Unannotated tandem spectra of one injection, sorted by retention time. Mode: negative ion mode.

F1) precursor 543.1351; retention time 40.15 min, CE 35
256.1245;0.11
304.9287;0.09
340.8110;0.14
365.1527;0.21
412.0931;0.07
413.3281;0.12
456.8665;0.13
459.0047;0.06
481.4666;0.07
482.4550;0.23
485.2855;0.07
497.2394;0.09
498.1059;0.25
499.3394;0.32
500.4430;1.00
502.5709;0.13
503.5165;0.12
526.2414;0.17

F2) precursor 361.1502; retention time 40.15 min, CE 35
155.1069;0.27
199.0600;1.00
343.1966;0.02

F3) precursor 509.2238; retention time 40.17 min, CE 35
157.0901;0.04
161.0428;0.02
174.9819;0.08
214.9622;0.03
273.2163;0.02
333.2382;0.13
335.0319;0.10
347.2728;0.04
377.3193;0.15
429.1436;0.02
447.0767;0.03
449.4528;0.12
461.4464;0.02
462.3612;0.10
463.3674;1.00
465.3920;0.09
490.2881;0.03
491.4468;0.17

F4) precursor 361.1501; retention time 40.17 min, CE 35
155.0474;0.29
199.0407;1.00
343.2129;0.03

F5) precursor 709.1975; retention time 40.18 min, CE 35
267.1765;0.04
279.1611;0.08
282.2147;0.04
294.1879;0.11
297.2817;0.04
309.2033;0.08
322.2848;0.05
323.1476;0.12
337.0955;0.03
338.1193;0.19
341.1732;0.50
353.1723;1.00
371.1729;0.03
665.2794;0.08
691.1046;0.05

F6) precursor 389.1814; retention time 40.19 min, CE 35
149.0766;0.02
158.9589;0.05
161.0236;0.09
165.0376;0.05
177.9563;0.06
183.2294;0.02
193.1071;0.70
194.9598;0.16
281.0161;0.04
327.2225;0.21
341.1624;1.00
343.1027;0.02
345.2900;0.42
359.2119;0.02
371.2937;0.08

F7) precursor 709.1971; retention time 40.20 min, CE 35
267.1529;0.03
279.0567;0.07
282.0587;0.03
294.1382;0.10
297.1835;0.04
309.2143;0.07
322.1685;0.04
323.2362;0.10
337.4117;0.04
338.2457;0.21
341.1874;0.44
353.1868;1.00
371.2050;0.03
665.2010;0.08
691.3297;0.03

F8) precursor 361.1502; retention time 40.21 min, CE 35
155.0570;0.32
199.0474;1.00
343.1492;0.03

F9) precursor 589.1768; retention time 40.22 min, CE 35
381.1658;0.04
382.2247;0.14
411.1437;0.05
412.1785;0.14
417.2816;0.14
418.2811;0.15
432.6755;0.04
501.3390;0.04
503.3026;0.06
504.2178;0.05
540.7171;0.05
545.2662;0.26
546.3710;1.00
553.8245;0.05
554.4587;0.06
571.2460;0.12
572.1929;0.10
573.0524;0.04

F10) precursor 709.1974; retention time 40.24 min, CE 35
267.2031;0.03
279.0919;0.07
282.2310;0.04
294.1078;0.10
297.2824;0.04
309.2118;0.08
322.1072;0.05
323.2047;0.13
337.2528;0.03
338.1550;0.23
341.2781;0.47
353.1696;1.00
371.2324;0.03
665.1588;0.08
691.3422;0.03

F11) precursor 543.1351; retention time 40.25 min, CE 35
214.9548;0.04
257.0185;0.02
309.1718;0.03
379.3662;0.12
380.3325;0.10
381.3263;0.06
411.4453;0.05
412.9755;0.02
415.4506;0.05
417.4073;0.03
442.7918;0.02
481.5720;0.02
483.1935;0.04
497.2180;0.08
499.3026;1.00
507.0275;0.04
524.4191;0.06
525.1330;0.05

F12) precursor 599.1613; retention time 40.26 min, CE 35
309.2045;0.13
387.6755;0.14
405.3373;0.20
423.1781;0.18
431.0563;0.25
437.3625;0.73
457.1643;0.19
461.4937;0.25
467.2581;0.17
477.1429;0.20
506.5011;0.15
509.4224;0.20
513.2764;0.31
537.6232;0.28
539.3596;0.26
555.2036;1.00
563.1818;0.45
581.1636;0.33

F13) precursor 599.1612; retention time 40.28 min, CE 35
261.1945;0.26
357.1381;0.36
403.3641;0.34
420.9424;0.20
422.3636;0.24
429.5001;0.21
430.3766;0.27
437.2126;0.92
448.3218;0.30
461.2554;0.60
467.4874;0.53
510.6220;0.24
523.5975;0.20
539.1078;0.24
545.2750;0.24
555.3212;1.00
580.3808;0.27
581.3990;0.20

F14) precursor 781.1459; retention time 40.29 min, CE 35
489.1678;0.18
531.2507;0.12
555.3371;0.02
564.4549;0.03
651.2057;0.02
692.7375;0.07
693.3558;1.00
736.2867;0.04
737.1155;0.16
762.3210;0.02

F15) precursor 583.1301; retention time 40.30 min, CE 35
169.0555;0.05
239.0762;0.10
257.1745;0.06
275.1723;0.05
283.0900;0.06
299.1216;0.05
301.1335;0.67
371.2505;0.14
389.2880;0.06
397.2531;0.08
414.1799;0.07
415.2020;0.70
433.2971;1.00
507.2488;0.37
521.3492;0.13
539.2818;0.04
551.2387;0.32
565.2938;0.50

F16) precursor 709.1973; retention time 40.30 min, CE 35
279.1852;0.07
282.2605;0.03
294.0904;0.10
295.1088;0.03
297.2639;0.04
309.1606;0.09
310.2058;0.03
322.1700;0.04
323.2146;0.11
337.2001;0.03
338.1527;0.22
339.2623;0.06
341.1657;0.49
342.1957;0.11
353.1492;1.00
354.1333;0.28
371.1489;0.03
691.3027;0.02

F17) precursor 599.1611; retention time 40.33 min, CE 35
261.2190;0.15
275.0727;0.14
329.1558;0.13
347.3444;0.14
357.2050;0.11
413.2791;0.12
417.2253;0.16
430.3386;0.11
437.4160;0.49
447.9217;0.14
461.3658;0.19
469.3825;0.30
511.3776;0.21
513.1913;0.15
537.2820;0.24
555.1962;1.00
563.5356;0.17
581.4800;0.47

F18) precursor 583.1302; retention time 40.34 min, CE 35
168.0596;0.08
178.8693;0.06
239.1667;0.13
257.1568;0.08
275.1015;0.05
283.1748;0.11
301.2317;0.90
371.1748;0.16
389.2115;0.07
397.2473;0.06
415.1761;0.88
433.1871;1.00
507.1754;0.31
521.3337;0.16
539.2625;0.06
547.2192;0.05
551.2737;0.27
565.1896;0.37

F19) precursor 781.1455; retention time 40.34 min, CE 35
489.2073;0.14
531.2928;0.10
693.1990;1.00
736.3159;0.06
737.0585;0.11

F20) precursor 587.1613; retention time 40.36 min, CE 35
373.2783;0.20
377.1991;0.05
383.1049;0.05
399.1698;0.16
407.1138;0.05
411.3513;0.08
417.1734;1.00
457.3348;0.04
458.2356;0.26
459.2824;0.08
465.4685;0.06
507.1917;0.04
512.2116;0.04
525.3650;0.19
527.3275;0.30
539.2164;0.39
543.2048;0.82
569.2577;0.37

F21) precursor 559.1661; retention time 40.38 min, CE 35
177.0530;0.14
221.0498;1.00
337.2457;0.04
541.0027;0.02

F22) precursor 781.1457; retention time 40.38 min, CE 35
489.2541;0.21
531.2118;0.14
693.2973;1.00
695.2261;0.03
734.4374;0.02
735.3580;0.02
736.8269;0.21

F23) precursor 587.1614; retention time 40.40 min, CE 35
273.1420;0.04
303.2135;0.03
305.2018;0.04
373.1898;0.15
399.1138;0.06
411.3853;0.06
417.2975;0.93
457.3914;0.04
458.2081;0.06
459.1464;0.04
473.1379;0.04
525.3100;0.14
527.3336;0.20
539.3637;0.40
541.2736;0.13
543.3118;1.00
565.2684;0.06
569.2220;0.33

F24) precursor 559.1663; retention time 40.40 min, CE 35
177.0357;0.16
221.1370;1.00
337.2119;0.04

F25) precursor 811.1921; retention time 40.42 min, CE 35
563.3246;0.46
605.2195;1.00
766.3169;0.08
767.0698;0.39

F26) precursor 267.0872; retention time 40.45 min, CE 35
86.8918;0.42
179.0941;1.00
193.0984;0.02
204.9995;0.03
223.1053;0.02

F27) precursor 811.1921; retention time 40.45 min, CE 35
563.2740;0.36
605.2653;1.00
766.9482;0.40

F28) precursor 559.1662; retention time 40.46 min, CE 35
177.0891;0.17
221.1654;1.00
337.1367;0.04
515.3448;0.03

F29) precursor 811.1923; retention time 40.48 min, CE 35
563.3204;0.46
605.2773;1.00
766.9742;0.37

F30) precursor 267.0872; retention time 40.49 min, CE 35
86.9031;0.47
179.0534;1.00
193.1266;0.02
205.1428;0.03
223.1617;0.03

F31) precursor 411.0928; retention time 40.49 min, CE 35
163.0568;0.06
192.0934;0.04
207.1868;0.10
231.1061;0.03
241.1238;0.03
242.0387;0.03
247.2992;0.02
256.8344;0.03
267.0612;0.04
279.0885;0.04
308.0948;0.02
330.2814;0.03
351.2148;0.63
365.2555;0.15
367.2372;1.00
369.2212;0.03
393.0027;0.04
396.2027;0.05

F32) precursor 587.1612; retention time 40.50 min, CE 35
184.8604;0.07
373.2085;0.10
399.1325;0.08
409.0430;0.09
417.1108;0.49
418.2592;0.25
457.3971;0.07
500.9565;0.20
527.1612;0.11
539.5297;0.15
540.3236;0.22
543.2838;0.13
544.3058;1.00
551.9965;0.09
557.5372;0.07
558.3837;0.09
569.3532;0.10
570.2627;0.19

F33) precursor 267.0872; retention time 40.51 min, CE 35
86.8721;0.45
179.0936;1.00
193.0872;0.04
205.0089;0.04

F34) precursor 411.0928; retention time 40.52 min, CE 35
162.9957;0.09
192.1376;0.03
207.1431;0.10
241.0647;0.04
315.1791;0.02
351.2280;0.25
365.2454;0.06
367.0695;1.00
367.7757;0.02
393.2815;0.02

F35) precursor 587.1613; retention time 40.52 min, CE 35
343.1850;0.03
346.2482;0.02
373.2922;0.06
374.3124;0.04
408.1624;0.03
417.1519;0.24
418.3710;0.14
501.0513;0.10
501.9921;0.03
525.2294;0.03
526.7693;0.03
528.4006;0.03
539.3089;0.08
540.3058;0.16
544.1657;1.00
569.3498;0.03
570.3101;0.10

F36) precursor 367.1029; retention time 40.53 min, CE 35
119.0362;0.20
163.0751;1.00
279.0086;0.03
323.0777;0.07

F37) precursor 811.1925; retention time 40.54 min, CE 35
563.2617;0.25
564.3906;0.04
605.2306;1.00
606.1911;0.17
766.4417;0.04
767.0499;0.36
767.9673;0.06

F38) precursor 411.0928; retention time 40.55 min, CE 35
163.0079;0.07
207.0946;0.11
241.1085;0.04
323.0846;0.02
351.2017;0.30
365.1454;0.05
367.1764;1.00
369.2076;0.03

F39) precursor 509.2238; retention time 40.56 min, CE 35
157.0959;0.04
160.9626;0.02
174.9787;0.06
311.2320;0.07
333.2322;0.20
391.2726;0.04
405.3087;0.03
410.9990;0.02
429.4966;0.02
447.2748;0.18
449.3019;0.22
463.2317;1.00
465.2216;0.46
472.7541;0.02
491.2563;0.46

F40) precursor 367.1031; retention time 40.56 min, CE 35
119.0352;0.17
162.9805;1.00
323.1462;0.07

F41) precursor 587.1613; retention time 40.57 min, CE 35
235.2943;0.04
321.2136;0.10
365.0433;0.10
374.3427;0.11
399.3301;0.05
417.1047;0.28
418.2265;0.20
500.5702;0.05
501.3145;0.19
525.9349;0.04
528.4547;0.14
539.2234;0.17
540.3813;0.20
543.5428;0.17
544.2239;1.00
556.5561;0.07
569.5129;0.16
570.3454;0.18

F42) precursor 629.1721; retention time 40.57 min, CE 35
201.1087;0.11
291.2802;0.29
413.3336;1.00
414.1559;0.09
431.2098;0.85
443.1974;0.22
457.2483;0.98
483.4843;0.25
484.3799;0.68
485.3913;0.14
487.3647;0.19
525.0753;0.12
526.3002;0.26
549.2973;0.09
566.5466;0.09
585.2668;0.58
599.0731;0.09
611.2947;0.50

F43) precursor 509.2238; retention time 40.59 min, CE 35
157.0688;0.03
161.0393;0.04
175.1059;0.07
283.1004;0.05
311.2418;0.05
333.2367;0.20
377.4301;0.04
390.8577;0.03
411.1779;0.03
423.1472;0.02
429.4136;0.04
447.3456;0.11
449.3974;0.16
462.1909;0.05
463.2966;1.00
465.3088;0.45
473.2218;0.04
491.2227;0.48

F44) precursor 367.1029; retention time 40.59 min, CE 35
118.9935;0.17
162.9737;1.00
323.0496;0.05

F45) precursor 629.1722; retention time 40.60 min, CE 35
215.2228;0.05
291.2300;0.19
413.2185;1.00
431.2336;0.91
443.2418;0.21
457.2365;0.89
458.3131;0.11
483.4348;0.21
484.3634;0.35
485.4551;0.14
487.2631;0.13
526.3376;0.25
527.2223;0.06
529.3040;0.07
567.3463;0.07
585.2758;0.28
610.1835;0.12
611.3201;0.28

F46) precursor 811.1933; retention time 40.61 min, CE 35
519.4234;0.03
520.2268;0.02
562.4618;0.03
563.3215;0.15
564.2733;0.06
605.2864;1.00
606.2278;0.59
723.2531;0.06
724.1198;0.10
749.4719;0.03
766.8024;0.23
767.8380;0.27

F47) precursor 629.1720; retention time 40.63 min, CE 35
215.0732;0.03
291.1479;0.05
389.2045;0.04
413.2025;1.00
431.2891;0.48
443.1685;0.10
457.2173;0.94
458.3194;0.14
483.3540;0.04
484.3167;0.10
485.2703;0.09
487.1871;0.14
526.3624;0.06
549.3006;0.04
583.1257;0.04
585.3041;0.32
611.2311;0.20
613.9805;0.05

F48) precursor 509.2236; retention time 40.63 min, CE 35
161.0430;0.04
174.9995;0.13
283.0373;0.14
311.1713;0.18
333.2838;0.22
347.3046;0.13
377.4440;0.04
411.0668;0.03
423.3429;0.05
429.2421;0.03
447.1750;0.13
449.3370;0.19
462.0974;0.06
463.2910;1.00
464.1367;0.04
465.2330;0.67
473.1623;0.06
491.3069;0.56

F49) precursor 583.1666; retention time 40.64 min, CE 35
166.9523;0.67
301.1242;0.07
371.2295;0.05
399.2400;0.02
407.3949;0.02
413.2292;0.03
415.0795;1.00
417.1978;0.10
433.3301;0.17
451.2625;0.04
506.9789;0.02
539.2862;0.18
551.4549;0.03
565.3361;0.07

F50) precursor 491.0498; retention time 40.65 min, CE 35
283.0614;0.03
405.1471;0.17
447.1144;1.00
473.1369;0.05

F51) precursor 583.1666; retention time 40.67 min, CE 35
167.0524;0.87
193.0251;0.02
211.1008;0.02
301.2709;0.02
371.3134;0.04
407.3065;0.04
415.1659;1.00
417.2403;0.11
431.3979;0.03
433.0703;0.09
450.3533;0.02
507.2000;0.04
538.8550;0.04
539.4892;0.14
546.6395;0.07
551.0941;0.08
565.2228;0.06

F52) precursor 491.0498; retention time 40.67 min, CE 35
283.0511;0.03
405.2046;0.19
447.1229;1.00
473.1198;0.05

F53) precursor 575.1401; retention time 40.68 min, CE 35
166.9622;0.05
184.9865;1.00
193.0753;0.32
235.1720;0.05
236.1307;0.04
339.3728;0.06
379.1443;0.08
389.1864;0.33
401.2582;0.07
433.2638;0.47
487.3721;0.06
501.2739;0.12
513.4371;0.06
519.3048;0.05
529.4132;0.07
531.1647;0.07
556.2071;0.05
557.2390;0.07

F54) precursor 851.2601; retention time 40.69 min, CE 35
267.1127;0.04
583.2980;1.00
807.2026;0.09

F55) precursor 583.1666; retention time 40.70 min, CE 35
167.0558;0.95
193.0817;0.05
301.2059;0.04
399.0889;0.04
413.4724;0.07
415.2702;1.00
417.2946;0.15
421.3655;0.03
433.3375;0.10
451.2945;0.05
514.5833;0.03
539.3192;0.06
565.3694;0.04

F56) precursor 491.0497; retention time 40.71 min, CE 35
283.0357;0.03
405.1552;0.16
447.1130;1.00
473.1306;0.08

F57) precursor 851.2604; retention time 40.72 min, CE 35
266.9910;0.03
415.0844;0.03
583.2316;1.00
807.4066;0.03

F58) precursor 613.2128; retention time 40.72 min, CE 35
209.1681;0.11
283.1749;0.07
311.1569;0.04
357.2714;0.05
403.0894;0.05
405.0598;1.00
433.2459;0.13
441.2111;0.10
444.3179;0.09
445.3057;0.14
451.3268;0.45
459.3118;0.23
462.2719;0.04
473.2292;0.41
479.1729;0.03
566.5753;0.21
595.3818;0.06
603.3793;0.04

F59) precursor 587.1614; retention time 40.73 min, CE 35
241.1213;0.06
265.0729;0.11
285.0379;0.04
373.1906;0.23
399.2681;0.23
417.2161;1.00
527.2807;0.27
529.3220;0.30
540.4127;0.02
545.2811;0.49
553.4191;0.03
571.2283;0.40

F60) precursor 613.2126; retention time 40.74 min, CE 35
209.0492;0.07
283.2702;0.03
292.9723;0.03
311.1082;0.03
357.1424;0.05
405.0491;1.00
433.0672;0.07
441.1202;0.15
444.2746;0.06
445.0854;0.10
451.1964;0.37
452.2543;0.04
457.3943;0.05
459.2224;0.13
462.3281;0.03
473.2610;0.38
566.4560;0.12
567.0562;0.04

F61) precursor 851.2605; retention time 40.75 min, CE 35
415.2681;0.05
583.2094;1.00
688.4570;0.02
765.1982;0.03

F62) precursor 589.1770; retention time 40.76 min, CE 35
188.9955;0.02
241.0433;0.06
265.2173;0.11
285.1076;0.04
373.2656;0.23
399.1766;0.25
417.2133;1.00
527.3116;0.27
529.3271;0.33
540.2943;0.02
545.3463;0.42
553.3167;0.03
570.6094;0.03
571.3914;0.40

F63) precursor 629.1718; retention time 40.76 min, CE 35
291.3637;0.05
355.3033;0.09
413.1515;1.00
414.2479;0.20
431.2177;0.64
432.1510;0.09
433.2679;0.08
443.1715;0.08
457.1924;0.81
458.3389;0.36
487.2246;0.20
491.2925;0.07
569.2662;0.06
585.5107;0.23
586.3967;0.09
608.5098;0.09
611.2813;0.20
612.3261;0.17

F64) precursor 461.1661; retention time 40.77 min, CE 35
241.0380;0.17
293.0924;0.03
299.1542;0.03
373.2411;0.05
381.2167;0.02
415.2732;1.00
425.3687;0.03
443.2577;0.03

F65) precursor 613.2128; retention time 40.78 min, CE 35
194.9740;0.03
209.0596;0.06
297.1170;0.04
305.2859;0.02
357.1856;0.09
405.0728;1.00
433.3262;0.08
441.2048;0.09
445.3420;0.09
451.2594;0.21
459.1378;0.05
473.3304;0.23
481.3202;0.02
489.2227;0.02
553.2869;0.02
566.6758;0.08
569.3083;0.09
595.4782;0.04

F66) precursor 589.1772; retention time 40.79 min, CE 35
189.1448;0.03
191.0687;0.03
241.0386;0.08
265.1057;0.16
285.1747;0.05
373.2419;0.28
399.1054;0.29
417.2957;1.00
527.3448;0.25
529.2786;0.35
540.0508;0.02
545.2565;0.47
553.3655;0.03
571.2810;0.48

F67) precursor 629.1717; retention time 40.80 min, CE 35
273.1894;0.05
343.2387;0.05
413.2697;0.86
414.2020;0.31
415.2139;0.05
431.2426;0.88
432.2140;0.08
457.2278;1.00
458.2913;0.43
487.1244;0.31
491.3954;0.11
498.5454;0.05
544.2798;0.09
569.3120;0.10
586.3670;0.17
608.2310;0.15
611.3050;0.20
612.4124;0.30

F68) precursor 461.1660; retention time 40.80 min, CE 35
241.0964;0.14
293.1431;0.02
415.2269;1.00
425.3071;0.03
443.1442;0.02

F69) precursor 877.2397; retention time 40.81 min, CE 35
547.2772;0.11
565.3655;0.09
715.2490;1.00

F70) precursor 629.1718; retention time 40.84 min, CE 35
215.1032;0.11
273.2354;0.08
291.1738;0.12
413.2399;1.00
414.2121;0.25
431.2901;0.91
432.3666;0.13
433.2588;0.13
443.3542;0.07
457.2652;0.90
458.2905;0.17
487.2051;0.06
491.2947;0.13
523.3797;0.08
585.3646;0.18
586.3464;0.07
611.2839;0.46
612.3390;0.25

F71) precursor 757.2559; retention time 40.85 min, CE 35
307.1259;0.27
313.2090;0.20
419.7952;0.18
490.4339;0.17
523.2094;0.25
535.4651;0.26
543.5087;0.18
577.6258;0.25
641.3000;0.19
655.4975;0.18
669.0239;0.19
671.5822;0.24
679.8044;0.18
685.5030;0.16
697.2939;0.24
711.0571;0.28
713.1786;1.00
739.4075;0.90

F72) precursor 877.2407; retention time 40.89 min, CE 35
547.3643;0.15
565.3672;0.10
715.2966;1.00

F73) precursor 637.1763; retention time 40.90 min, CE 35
344.1708;0.03
389.1777;0.03
429.1925;0.08
451.0564;0.02
461.4008;0.05
497.4865;0.03
517.4703;0.02
561.3073;0.06
575.4326;0.03
589.4814;0.02
591.1334;0.12
593.2092;1.00
619.3284;0.14

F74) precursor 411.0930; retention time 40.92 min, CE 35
163.0199;0.06
178.9553;0.04
219.2443;0.03
240.9642;0.22
257.1811;0.05
308.1221;0.02
314.8756;0.03
319.3593;0.02
321.1541;0.03
323.1175;0.04
330.6516;0.03
343.2398;0.03
351.0622;0.05
365.2528;0.17
367.2130;1.00
369.3266;0.04
389.2337;0.03
393.1888;0.04

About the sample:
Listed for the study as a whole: Petroselinum crispum, blank sample
Mass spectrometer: LTQ-FT (Thermo Fisher Scientific)
Sample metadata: treatment: cultivation shelf grown, 15N labeled; tissue: root; cultivar: Paramount; organism: Petroselinum crispum
Data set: LC-MS analysis of parsley
